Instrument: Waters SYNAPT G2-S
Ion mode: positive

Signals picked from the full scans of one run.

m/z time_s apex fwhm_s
120.1019 1357 7.9e2 148
437.2060 1357 7.1e2 54
685.4443 1357 6.9e2 46
549.4833 1357 5.9e2 129
669.6179 1357 5.8e2 87
212.1641 1357 5.7e2 90
332.2139 1357 5.6e2 54
207.1857 1357 5.0e2 144
687.4415 1357 4.9e2 37
802.6098 1357 4.4e2 44
158.1541 1357 4.0e2 37
842.6681 1360 1.3e3 70
787.6000 1360 1.2e3 46
439.1942 1360 1.1e3 111
731.1229 1360 1.1e3 25
170.1297 1360 9.5e2 169
457.2734 1360 9.0e2 46
753.4717 1360 7.4e2 75
845.6700 1360 7.4e2 46
454.2130 1360 6.9e2 25
782.1587 1360 6.6e2 32
762.5688 1360 6.2e2 66
571.2688 1360 5.9e2 32
285.2901 1360 4.7e2 25
693.1759 1360 4.1e2 53
762.2082 1364 1.8e3 32
762.2289 1364 1.6e3 37
813.6280 1364 1.3e3 107
830.6747 1364 1.1e3 63
839.6171 1364 7.8e2 115
787.6250 1364 7.0e2 87
748.5508 1364 6.9e2 24
516.5407 1364 6.5e2 149
237.1586 1364 6.5e2 25
703.4083 1364 6.4e2 131
476.3059 1364 6.4e2 65
315.1767 1364 6.2e2 29
575.4935 1364 6.0e2 92
844.7016 1364 5.7e2 20
652.4099 1364 5.6e2 32
